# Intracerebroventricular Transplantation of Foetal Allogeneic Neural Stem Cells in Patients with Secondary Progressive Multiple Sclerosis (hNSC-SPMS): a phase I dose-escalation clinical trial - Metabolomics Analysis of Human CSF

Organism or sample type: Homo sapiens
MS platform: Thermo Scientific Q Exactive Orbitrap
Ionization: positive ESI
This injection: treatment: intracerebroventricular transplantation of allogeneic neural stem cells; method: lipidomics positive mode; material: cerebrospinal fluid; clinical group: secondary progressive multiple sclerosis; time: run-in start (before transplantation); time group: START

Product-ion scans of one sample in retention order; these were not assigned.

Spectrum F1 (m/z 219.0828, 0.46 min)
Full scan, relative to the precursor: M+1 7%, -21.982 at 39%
m/z 219.083; 100 / 159.051; 40 / 177.061; 29 / 116.986; 19 / 176.984; 16 / 153.967; 15 / 134.997; 13 / 184.787; 12 / 62.983; 12 / 102.945; 10.

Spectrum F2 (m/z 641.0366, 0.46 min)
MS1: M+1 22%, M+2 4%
m/z 226.987; 100 / 62.983; 46 / 186.996; 27 / 144.984; 26 / 388.757; 24 / 104.993; 24 / 128.954; 23 / 318.325; 23 / 363.885; 23 / 204.233; 22.

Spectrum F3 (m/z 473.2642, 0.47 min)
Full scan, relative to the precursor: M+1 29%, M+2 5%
m/z 59.061; 100.

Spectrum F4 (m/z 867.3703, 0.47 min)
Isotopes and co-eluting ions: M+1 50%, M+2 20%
m/z 453.167; 100 / 292.959; 10 / 128.954; 7 / 741.955; 3.

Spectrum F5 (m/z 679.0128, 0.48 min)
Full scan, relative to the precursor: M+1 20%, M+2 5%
m/z 268.998; 100 / 186.995; 88 / 104.993; 42 / 128.954; 14 / 326.689; 3 / 240.728; 3 / 224.921; 3 / 121.958; 3.

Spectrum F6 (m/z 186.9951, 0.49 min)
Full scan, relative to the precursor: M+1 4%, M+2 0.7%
m/z 104.993; 100.

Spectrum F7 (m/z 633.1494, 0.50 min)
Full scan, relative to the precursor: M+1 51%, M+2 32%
m/z 633.148; 100 / 290.487; 42 / 235.441; 38 / 127.747; 37 / 80.154; 34 / 54.853; 29 / 58.915; 28.

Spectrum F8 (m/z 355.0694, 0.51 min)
m/z 91.058; 100 / 285.009; 56 / 191.040; 35 / 329.659; 31 / 340.813; 31 / 94.969; 23.

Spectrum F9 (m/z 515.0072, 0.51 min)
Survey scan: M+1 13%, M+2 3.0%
m/z 186.995; 100 / 104.993; 83 / 268.998; 45 / 128.954; 6.

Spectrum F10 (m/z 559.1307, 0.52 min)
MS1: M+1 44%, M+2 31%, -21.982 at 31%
m/z 559.131; 100 / 226.988; 64 / 186.996; 42 / 433.756; 27 / 62.983; 26 / 534.970; 26 / 375.377; 24 / 176.866; 23 / 134.935; 21 / 73.903; 17.

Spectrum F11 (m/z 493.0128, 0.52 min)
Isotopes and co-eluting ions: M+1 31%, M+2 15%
m/z 104.993; 100 / 247.004; 60 / 186.995; 37 / 128.954; 15 / 329.008; 11 / 246.950; 9 / 194.012; 9 / 81.082; 8 / 51.044; 7.

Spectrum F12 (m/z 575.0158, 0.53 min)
m/z 247.004; 100 / 104.993; 84 / 329.008; 35 / 186.996; 33 / 147.015; 18 / 84.871; 17 / 84.866; 16 / 62.095; 15 / 67.019; 14.

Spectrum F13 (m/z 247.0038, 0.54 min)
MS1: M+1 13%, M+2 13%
m/z 104.993; 100 / 82.946; 20.

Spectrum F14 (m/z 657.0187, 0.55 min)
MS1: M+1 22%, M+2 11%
m/z 247.004; 100 / 104.993; 99 / 186.996; 66 / 329.006; 57 / 519.328; 45 / 400.345; 38 / 397.736; 36 / 107.076; 34 / 72.082; 33.

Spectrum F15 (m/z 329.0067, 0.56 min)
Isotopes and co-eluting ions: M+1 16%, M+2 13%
m/z 104.993; 100 / 247.004; 16.

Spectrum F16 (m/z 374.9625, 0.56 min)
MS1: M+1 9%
m/z 128.954; 100 / 85.104; 7 / 79.903; 7.

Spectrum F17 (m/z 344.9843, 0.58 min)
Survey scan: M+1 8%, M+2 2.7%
m/z 104.993; 100 / 262.982; 23 / 328.486; 5 / 105.675; 5 / 187.685; 5 / 239.519; 5 / 115.280; 4 / 66.523; 4 / 60.102; 4 / 69.489; 4.

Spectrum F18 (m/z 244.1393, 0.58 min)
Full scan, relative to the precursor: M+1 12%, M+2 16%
m/z 119.019; 100 / 161.066; 81 / 179.076; 67 / 137.030; 60 / 142.035; 56 / 160.045; 29 / 101.009; 7 / 184.082; 6 / 161.043; 4 / 143.056; 3.

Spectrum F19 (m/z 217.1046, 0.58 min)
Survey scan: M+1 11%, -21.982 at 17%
m/z 217.104; 100 / 102.930; 9 / 133.735; 7 / 64.510; 7 / 160.139; 7 / 53.388; 7 / 70.539; 7 / 74.464; 7 / 71.317; 7.

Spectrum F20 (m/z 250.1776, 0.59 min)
m/z 250.177; 100 / 215.544; 42 / 215.368; 41 / 54.454; 41 / 148.262; 38 / 74.564; 38 / 63.057; 35 / 53.635; 33 / 55.328; 33.

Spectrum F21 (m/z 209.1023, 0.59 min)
m/z 167.055; 100 / 135.080; 62 / 149.023; 16 / 138.987; 9 / 209.102; 9.

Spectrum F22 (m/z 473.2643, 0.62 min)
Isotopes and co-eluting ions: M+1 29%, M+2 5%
m/z 59.061; 100.

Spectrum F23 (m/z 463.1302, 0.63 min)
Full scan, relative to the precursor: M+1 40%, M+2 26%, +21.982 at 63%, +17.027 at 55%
m/z 91.058; 100 / 299.062; 58 / 223.063; 48 / 225.043; 47 / 437.091; 47 / 296.155; 35 / 134.051; 35 / 70.054; 32.

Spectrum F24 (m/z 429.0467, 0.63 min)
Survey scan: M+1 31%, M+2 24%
m/z 174.887; 100 / 250.166; 98 / 135.311; 90 / 81.725; 89 / 90.322; 85 / 60.268; 83.

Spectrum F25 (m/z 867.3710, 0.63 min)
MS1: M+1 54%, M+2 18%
m/z 453.165; 100 / 283.706; 74 / 297.264; 63 / 605.184; 63 / 258.810; 57 / 71.882; 52 / 108.008; 51.

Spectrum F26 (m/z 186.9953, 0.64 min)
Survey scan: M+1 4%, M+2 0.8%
m/z 104.993; 100.

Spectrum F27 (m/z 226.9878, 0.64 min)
m/z 62.983; 100 / 144.032; 38 / 121.017; 22 / 139.027; 15 / 162.043; 13 / 144.985; 11 / 181.074; 8 / 163.064; 8 / 219.262; 4 / 167.055; 4.

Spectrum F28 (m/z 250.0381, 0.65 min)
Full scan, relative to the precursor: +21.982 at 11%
m/z 229.002; 100 / 227.021; 79 / 180.050; 44 / 54.055; 32 / 54.933; 32.

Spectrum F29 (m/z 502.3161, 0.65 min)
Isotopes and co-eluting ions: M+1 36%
m/z 88.113; 100 / 433.961; 30 / 107.047; 28 / 226.776; 28 / 111.991; 27 / 402.120; 24 / 236.266; 22 / 56.931; 17.

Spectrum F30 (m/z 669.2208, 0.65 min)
m/z 59.061; 100 / 185.413; 61 / 424.381; 58 / 92.161; 56 / 122.350; 52 / 112.935; 49 / 126.227; 49 / 94.437; 47 / 57.291; 47 / 51.357; 44.

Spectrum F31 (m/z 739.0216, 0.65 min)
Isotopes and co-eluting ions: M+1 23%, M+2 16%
m/z 58.364; 100 / 524.448; 98 / 259.690; 83 / 64.588; 81 / 63.230; 76 / 59.391; 76 / 71.289; 73 / 51.704; 72 / 52.483; 68 / 54.105; 65.

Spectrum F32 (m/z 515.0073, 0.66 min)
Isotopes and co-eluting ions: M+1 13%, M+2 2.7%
m/z 186.995; 100 / 104.993; 94 / 268.998; 52 / 441.440; 7 / 128.953; 7 / 357.349; 7 / 438.142; 6 / 271.972; 6 / 130.944; 6 / 63.888; 5.

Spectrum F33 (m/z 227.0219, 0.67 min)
m/z 62.983; 100 / 144.032; 31 / 121.016; 24 / 139.027; 16 / 162.043; 16 / 163.064; 13 / 181.074; 12 / 144.985; 8 / 113.934; 5 / 53.946; 4.

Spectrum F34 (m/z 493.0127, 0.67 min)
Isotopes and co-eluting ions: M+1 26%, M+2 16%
m/z 104.993; 100 / 247.004; 60 / 186.995; 23 / 475.166; 17 / 227.835; 15 / 214.252; 15 / 120.036; 14 / 79.970; 14 / 94.980; 13 / 104.949; 12.

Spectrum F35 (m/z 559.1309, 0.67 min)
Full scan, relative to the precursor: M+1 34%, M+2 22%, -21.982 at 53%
m/z 559.129; 100 / 104.992; 36 / 88.103; 32 / 139.968; 30.

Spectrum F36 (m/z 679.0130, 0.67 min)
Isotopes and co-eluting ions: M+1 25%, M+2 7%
m/z 186.996; 100 / 268.998; 93 / 104.993; 64 / 420.720; 58 / 554.671; 57 / 383.323; 49 / 398.727; 47 / 359.901; 45 / 188.932; 41 / 137.071; 41.

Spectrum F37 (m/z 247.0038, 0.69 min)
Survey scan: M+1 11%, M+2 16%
m/z 104.993; 100 / 82.945; 4 / 167.692; 3 / 96.835; 3 / 102.248; 3 / 71.285; 3 / 135.297; 3 / 87.083; 3.

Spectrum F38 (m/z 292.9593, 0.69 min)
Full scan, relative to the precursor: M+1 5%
m/z 128.954; 100 / 160.286; 4 / 75.629; 3 / 255.305; 3 / 96.635; 3 / 100.258; 3 / 115.566; 3 / 104.371; 3 / 50.064; 3.

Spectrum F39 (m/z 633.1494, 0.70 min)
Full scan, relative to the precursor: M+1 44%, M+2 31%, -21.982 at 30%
m/z 91.942; 100 / 460.547; 96 / 267.943; 96 / 81.871; 95 / 67.970; 93 / 191.945; 83 / 64.978; 75.

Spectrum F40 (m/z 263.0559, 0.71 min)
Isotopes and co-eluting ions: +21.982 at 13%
m/z 263.056; 100 / 161.066; 65 / 119.019; 64 / 104.993; 63 / 179.077; 62 / 137.030; 25 / 101.009; 9 / 161.042; 7.

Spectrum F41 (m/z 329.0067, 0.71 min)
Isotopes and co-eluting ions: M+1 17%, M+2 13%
m/z 104.993; 100 / 247.003; 19 / 227.022; 10 / 229.002; 5.

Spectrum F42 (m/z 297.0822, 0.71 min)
m/z 283.030; 100 / 281.052; 45 / 91.058; 30 / 225.043; 19 / 266.999; 13 / 73.048; 13 / 198.928; 11 / 78.966; 9.

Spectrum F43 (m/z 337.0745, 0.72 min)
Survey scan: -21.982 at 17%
m/z 337.075; 100 / 139.060; 3 / 69.078; 3 / 324.349; 3 / 89.954; 3.

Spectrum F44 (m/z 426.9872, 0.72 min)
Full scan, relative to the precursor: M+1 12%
m/z 104.993; 100 / 262.982; 58 / 251.928; 27 / 173.145; 24 / 242.729; 24 / 76.046; 23 / 61.056; 22.

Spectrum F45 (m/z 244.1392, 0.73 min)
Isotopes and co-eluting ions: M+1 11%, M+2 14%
m/z 119.019; 100 / 161.066; 91 / 179.076; 80 / 142.035; 80 / 137.030; 64 / 160.045; 33 / 101.009; 11 / 184.082; 7 / 179.040; 4 / 179.053; 3.

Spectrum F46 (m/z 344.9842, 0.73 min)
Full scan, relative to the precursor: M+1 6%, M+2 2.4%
m/z 104.993; 100 / 262.981; 27 / 303.058; 8 / 213.873; 6.

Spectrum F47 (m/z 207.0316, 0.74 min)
m/z 143.036; 100 / 161.047; 40 / 142.035; 19 / 64.978; 17 / 79.898; 15 / 57.892; 13.

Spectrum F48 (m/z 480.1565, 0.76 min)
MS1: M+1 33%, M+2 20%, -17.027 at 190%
m/z 91.058; 100 / 131.083; 84 / 290.139; 81 / 335.147; 76 / 70.912; 72 / 60.066; 69 / 276.333; 66 / 81.925; 62.

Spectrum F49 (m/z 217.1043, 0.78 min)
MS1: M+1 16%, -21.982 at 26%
m/z 217.104; 100 / 137.626; 18 / 189.452; 17 / 83.076; 16 / 68.320; 15 / 131.637; 15 / 102.140; 15 / 82.777; 14 / 83.712; 14 / 69.481; 14.

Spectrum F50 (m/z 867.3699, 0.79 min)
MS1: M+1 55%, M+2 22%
m/z 453.167; 100 / 638.687; 6 / 534.093; 6 / 94.016; 5.

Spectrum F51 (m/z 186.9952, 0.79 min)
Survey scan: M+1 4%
m/z 104.993; 100.

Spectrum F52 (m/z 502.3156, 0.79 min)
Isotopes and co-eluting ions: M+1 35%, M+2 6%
m/z 88.113; 100 / 88.076; 5 / 226.177; 4 / 301.798; 4 / 199.102; 3 / 141.034; 3.

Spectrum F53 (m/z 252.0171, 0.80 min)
m/z 229.001; 100 / 202.824; 51 / 225.287; 48 / 91.067; 46 / 75.000; 46 / 76.933; 42.

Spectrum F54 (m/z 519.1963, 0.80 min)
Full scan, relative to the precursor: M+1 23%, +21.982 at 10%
m/z 437.193; 100 / 502.935; 16 / 278.737; 15 / 231.228; 15 / 135.058; 15 / 133.025; 13 / 64.004; 11.

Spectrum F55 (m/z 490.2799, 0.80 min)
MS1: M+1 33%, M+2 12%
m/z 119.086; 100 / 76.076; 73 / 220.135; 45 / 103.884; 43.

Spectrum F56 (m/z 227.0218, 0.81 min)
m/z 62.983; 100 / 144.032; 81 / 121.017; 54 / 162.042; 41 / 163.063; 35 / 181.074; 33 / 139.027; 31 / 227.022; 23 / 182.841; 8.

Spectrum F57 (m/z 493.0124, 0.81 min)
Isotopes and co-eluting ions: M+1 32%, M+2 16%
m/z 104.993; 100 / 247.003; 68 / 306.581; 26 / 77.290; 25 / 74.566; 24 / 126.313; 23 / 55.579; 21.

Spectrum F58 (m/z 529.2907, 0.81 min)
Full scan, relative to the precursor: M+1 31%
m/z 115.087; 100 / 362.950; 29 / 324.140; 27 / 471.838; 27 / 398.897; 27 / 220.798; 25 / 193.149; 21.

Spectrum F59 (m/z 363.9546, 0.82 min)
m/z 104.993; 100 / 148.604; 22 / 76.397; 16 / 74.073; 15 / 178.886; 15 / 101.815; 15 / 81.792; 14 / 90.629; 14 / 50.358; 14 / 77.325; 14.

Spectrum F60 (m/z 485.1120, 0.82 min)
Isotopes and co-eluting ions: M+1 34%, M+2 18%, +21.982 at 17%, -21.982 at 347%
m/z 275.503; 100 / 347.783; 99 / 336.625; 93 / 251.333; 92 / 256.252; 89 / 171.457; 87 / 120.614; 82 / 74.435; 81 / 122.087; 78 / 50.122; 69.

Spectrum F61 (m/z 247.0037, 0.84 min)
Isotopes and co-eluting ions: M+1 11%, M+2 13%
m/z 104.993; 100 / 156.805; 5 / 79.024; 4 / 124.035; 4.

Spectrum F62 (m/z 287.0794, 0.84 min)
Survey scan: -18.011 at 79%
m/z 227.021; 100 / 227.041; 87 / 229.001; 68 / 204.995; 44 / 247.010; 44 / 62.983; 38 / 57.012; 31 / 129.993; 30.

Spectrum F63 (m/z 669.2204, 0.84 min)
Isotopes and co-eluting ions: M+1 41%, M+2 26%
m/z 59.061; 100 / 588.234; 96 / 426.035; 84 / 218.868; 78 / 258.322; 74 / 161.879; 73 / 86.985; 71.

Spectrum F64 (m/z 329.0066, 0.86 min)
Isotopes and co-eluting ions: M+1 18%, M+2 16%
m/z 104.993; 100 / 247.004; 19 / 227.022; 14 / 229.001; 4 / 108.080; 4 / 156.137; 3.

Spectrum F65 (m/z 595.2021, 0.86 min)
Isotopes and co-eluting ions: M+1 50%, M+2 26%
m/z 59.061; 100 / 243.511; 67 / 463.932; 61 / 170.547; 58 / 153.132; 53 / 53.127; 53 / 65.569; 51 / 65.666; 50 / 78.744; 50 / 51.667; 45.

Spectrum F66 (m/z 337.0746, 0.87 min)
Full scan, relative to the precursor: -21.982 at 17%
m/z 337.074; 100 / 283.928; 3 / 188.110; 3 / 119.011; 3.

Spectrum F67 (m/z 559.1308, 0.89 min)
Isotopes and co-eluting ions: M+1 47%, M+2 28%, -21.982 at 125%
m/z 475.172; 100 / 127.858; 97 / 310.368; 96 / 436.082; 94.

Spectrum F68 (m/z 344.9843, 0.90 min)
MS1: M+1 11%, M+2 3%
m/z 104.993; 100 / 262.981; 26 / 261.031; 26 / 114.148; 7 / 324.322; 6 / 52.932; 5.

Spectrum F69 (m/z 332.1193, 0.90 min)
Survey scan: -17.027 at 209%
m/z 223.064; 100 / 184.835; 58 / 263.852; 55 / 178.864; 51 / 145.173; 51.

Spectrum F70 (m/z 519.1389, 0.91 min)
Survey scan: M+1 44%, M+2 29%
m/z 299.062; 100 / 437.195; 64 / 249.313; 47 / 93.034; 41.

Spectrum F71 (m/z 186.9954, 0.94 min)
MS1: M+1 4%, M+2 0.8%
m/z 104.993; 100 / 145.097; 6.

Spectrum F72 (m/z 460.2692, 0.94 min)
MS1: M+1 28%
m/z 119.086; 100 / 135.081; 22 / 118.160; 18 / 188.622; 17 / 114.377; 16 / 114.782; 14 / 67.672; 14 / 96.416; 14.

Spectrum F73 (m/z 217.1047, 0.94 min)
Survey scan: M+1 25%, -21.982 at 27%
m/z 217.105; 100 / 214.913; 11 / 207.174; 10 / 63.057; 10.

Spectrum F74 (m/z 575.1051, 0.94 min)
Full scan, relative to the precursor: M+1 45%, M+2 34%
m/z 520.404; 100 / 88.908; 86 / 174.222; 83 / 547.751; 79 / 117.931; 78 / 185.814; 75 / 111.029; 75.

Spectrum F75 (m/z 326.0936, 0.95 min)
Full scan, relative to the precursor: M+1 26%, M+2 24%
m/z 261.031; 100 / 264.938; 31 / 262.963; 23 / 231.740; 22 / 107.020; 22.

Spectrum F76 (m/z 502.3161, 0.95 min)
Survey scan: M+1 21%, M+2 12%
m/z 88.113; 100 / 442.137; 52 / 142.913; 45 / 122.879; 45 / 99.890; 43 / 68.937; 38.

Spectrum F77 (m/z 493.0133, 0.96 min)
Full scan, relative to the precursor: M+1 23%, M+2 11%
m/z 104.993; 100 / 247.004; 65 / 433.912; 39 / 351.087; 38 / 171.073; 37.

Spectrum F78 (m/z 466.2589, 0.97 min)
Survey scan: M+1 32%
m/z 191.107; 100 / 230.298; 73 / 79.228; 72 / 271.688; 68 / 208.190; 64 / 56.146; 61 / 208.652; 59 / 57.794; 51 / 56.027; 49.

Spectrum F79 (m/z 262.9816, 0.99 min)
m/z 161.066; 100 / 179.076; 76 / 119.019; 60 / 104.993; 54 / 137.030; 40 / 161.041; 13 / 179.053; 7 / 137.964; 6 / 159.866; 6 / 131.933; 6.

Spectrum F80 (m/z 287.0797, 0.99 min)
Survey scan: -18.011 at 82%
m/z 227.022; 100 / 229.001; 47 / 227.042; 35 / 204.994; 29.

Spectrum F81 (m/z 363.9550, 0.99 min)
m/z 104.993; 100 / 133.038; 23 / 131.004; 19 / 143.984; 19.

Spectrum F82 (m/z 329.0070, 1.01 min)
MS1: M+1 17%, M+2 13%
m/z 104.993; 100 / 247.004; 18 / 227.022; 9 / 154.048; 5 / 97.054; 5.

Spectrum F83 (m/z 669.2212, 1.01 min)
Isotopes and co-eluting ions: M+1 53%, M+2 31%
m/z 59.061; 100 / 107.889; 92 / 101.042; 84 / 109.970; 79 / 328.973; 79.

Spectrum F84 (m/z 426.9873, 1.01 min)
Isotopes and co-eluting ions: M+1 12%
m/z 104.993; 100 / 367.131; 96 / 102.086; 95 / 323.064; 91 / 249.991; 88 / 54.003; 62.

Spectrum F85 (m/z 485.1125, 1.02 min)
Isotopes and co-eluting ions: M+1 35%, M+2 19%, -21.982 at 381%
m/z 485.109; 100 / 351.161; 79 / 297.821; 79 / 329.133; 77.

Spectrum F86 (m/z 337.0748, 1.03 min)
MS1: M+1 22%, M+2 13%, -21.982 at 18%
m/z 337.075; 100 / 244.230; 4 / 105.100; 3 / 89.105; 3 / 64.982; 2.

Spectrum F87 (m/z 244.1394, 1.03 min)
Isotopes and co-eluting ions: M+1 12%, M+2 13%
m/z 119.019; 100 / 161.066; 98 / 179.076; 70 / 137.029; 67 / 142.035; 63 / 160.045; 27 / 101.009; 11 / 184.082; 6 / 124.025; 4.

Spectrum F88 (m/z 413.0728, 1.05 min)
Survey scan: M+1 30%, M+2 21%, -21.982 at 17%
m/z 413.073; 100 / 181.222; 53 / 185.209; 49 / 194.825; 40.

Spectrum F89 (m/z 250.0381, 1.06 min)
m/z 229.002; 100 / 227.022; 97 / 247.012; 79.

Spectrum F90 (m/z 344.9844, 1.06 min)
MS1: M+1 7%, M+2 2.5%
m/z 104.993; 100 / 261.031; 57 / 262.981; 28 / 272.893; 14 / 97.874; 12 / 50.968; 11 / 52.052; 10.

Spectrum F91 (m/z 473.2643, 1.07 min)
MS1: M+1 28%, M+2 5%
m/z 59.061; 100 / 367.999; 14 / 77.052; 13 / 374.439; 12.

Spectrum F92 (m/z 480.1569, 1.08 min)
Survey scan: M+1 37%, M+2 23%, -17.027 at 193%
m/z 370.937; 100 / 359.029; 99 / 240.814; 95 / 103.112; 94.

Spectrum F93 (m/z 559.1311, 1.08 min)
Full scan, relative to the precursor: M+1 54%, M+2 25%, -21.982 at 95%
m/z 232.744; 100 / 438.823; 99 / 511.953; 98 / 289.223; 95 / 320.358; 92 / 559.124; 91 / 66.090; 80.

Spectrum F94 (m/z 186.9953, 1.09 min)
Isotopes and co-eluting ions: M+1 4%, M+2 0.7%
m/z 104.993; 100 / 145.097; 8 / 86.097; 4.

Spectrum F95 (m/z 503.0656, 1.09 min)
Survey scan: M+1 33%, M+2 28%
m/z 353.048; 100 / 418.355; 93 / 261.715; 92 / 176.983; 85.

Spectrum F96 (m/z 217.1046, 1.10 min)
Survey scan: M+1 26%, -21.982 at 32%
m/z 217.105; 100 / 104.056; 15 / 133.907; 13 / 180.946; 13 / 54.031; 10.

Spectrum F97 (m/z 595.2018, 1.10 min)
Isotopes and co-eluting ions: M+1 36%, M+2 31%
m/z 59.061; 100 / 522.510; 71 / 207.883; 62 / 81.933; 57 / 84.865; 56.

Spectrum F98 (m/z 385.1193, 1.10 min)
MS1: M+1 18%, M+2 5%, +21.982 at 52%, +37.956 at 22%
m/z 129.045; 100 / 385.118; 65 / 130.989; 46 / 217.137; 41 / 52.916; 30.

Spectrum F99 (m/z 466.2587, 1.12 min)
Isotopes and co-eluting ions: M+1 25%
m/z 191.107; 100 / 84.732; 76 / 83.215; 74 / 162.560; 69 / 273.910; 69 / 209.730; 66 / 82.330; 65 / 234.529; 64 / 118.545; 62 / 207.812; 60.

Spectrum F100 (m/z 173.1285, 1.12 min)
m/z 173.127; 100 / 76.076; 43 / 155.117; 36 / 146.117; 31 / 124.044; 22 / 112.112; 22.
